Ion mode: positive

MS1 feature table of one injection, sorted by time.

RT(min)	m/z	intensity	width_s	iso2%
4.01	680.166	5.8e3	2	-
4.01	538.341	5.1e3	2	-
4.01	257.975	4.7e3	6	-
4.02	560.150	4.6e4	2	-
4.02	695.177	4.4e4	2	-
4.02	694.688	4.2e4	2	-
4.02	683.682	3.1e4	3	-
4.02	559.358	2.5e4	2	-
4.02	695.929	2.3e4	2	-
4.02	560.349	2.1e4	2	-
4.02	555.350	1.9e4	2	-
4.02	555.752	1.9e4	2	-
4.02	685.662	1.7e4	3	-
4.02	556.542	1.6e4	2	-
4.02	559.553	1.3e4	3	-
4.02	689.678	1.2e4	2	-
4.02	556.742	1.2e4	2	-
4.02	547.736	1.1e4	2	-
4.02	572.343	9.0e3	2	-
4.02	572.147	7.3e3	2	-
4.02	908.196	5.9e3	3	-
4.02	808.580	4.7e3	10	-
4.03	559.748	5.4e4	2	-
4.03	706.184	5.1e4	2	-
4.03	919.236	5.0e4	2	-
4.03	705.697	4.9e4	2	-
4.03	568.163	3.6e4	3	-
4.03	935.563	3.2e4	2	-
4.03	706.935	2.8e4	2	-
4.03	569.156	2.7e4	2	-
4.03	555.551	2.6e4	2	-
4.03	920.889	2.6e4	2	-
4.03	564.558	2.4e4	3	-
4.03	560.743	2.2e4	2	-
4.03	143.998	2.2e4	4	-
4.03	561.146	2.2e4	2	-
4.03	565.346	2.1e4	3	-
4.03	696.673	2.0e4	3	-
4.03	689.929	1.9e4	3	-
4.03	696.422	1.6e4	3	-
4.03	568.360	1.5e4	3	-
4.03	700.681	1.4e4	2	-
4.03	556.341	1.2e4	2	-
4.03	581.149	1.1e4	3	-
4.03	569.352	9.9e3	2	-
4.03	555.954	8.4e3	2	-
4.03	701.437	8.2e3	2	-
4.03	561.345	7.1e3	3	-
4.03	561.937	7.0e3	2	-
4.03	548.738	7.0e3	2	-
4.03	690.434	6.9e3	2	-
4.03	922.535	6.8e3	1	-
4.03	573.729	6.7e3	2	-
4.03	697.176	6.6e3	2	-
4.03	573.362	3.4e4	2	-
4.03	569.548	3.3e4	2	-
4.03	574.155	2.8e4	2	-
4.03	707.680	2.5e4	3	-
4.03	700.937	2.5e4	3	-
4.03	564.154	1.9e4	2	-
4.03	707.927	1.9e4	3	-
4.03	573.953	1.7e4	2	-
4.03	574.353	1.7e4	2	-
4.03	570.152	1.2e4	2	-
4.03	937.225	8.1e3	1	-
4.03	563.144	7.6e3	2	-
4.03	590.350	7.5e3	1	-
4.03	708.182	6.9e3	1	-
4.03	670.406	6.6e3	3	-
4.03	955.895	6.6e3	2	-
4.03	710.166	5.7e3	2	-
4.04	576.970	5.1e4	2	-
4.04	568.952	5.1e4	3	-
4.04	578.755	4.2e4	2	-
4.04	578.353	3.9e4	2	-
4.04	950.238	3.7e4	2	-
4.04	577.959	3.6e4	2	-
4.04	717.941	3.1e4	2	-
4.04	718.687	3.0e4	3	-
4.04	711.944	2.7e4	2	-
4.04	572.960	2.5e4	2	-
4.04	577.168	2.1e4	2	-
4.04	589.756	1.5e4	3	-
4.04	573.566	1.4e4	2	-
4.04	711.689	1.4e4	2	-
4.04	589.954	1.4e4	2	-
4.04	579.546	1.2e4	2	-
4.04	580.952	1.1e4	2	-
4.04	579.331	9.9e3	2	-
4.04	562.945	9.6e3	2	-
4.04	951.893	9.6e3	2	-
4.04	712.446	8.4e3	2	-
4.04	571.951	7.8e3	2	-
4.04	688.416	7.1e3	2	-
4.04	554.139	6.3e3	2	-
4.04	712.917	5.6e3	2	-
4.04	943.576	5.5e3	2	-
4.04	964.917	4.9e4	2	-
4.04	586.767	4.8e4	2	-
4.04	587.561	4.2e4	3	-
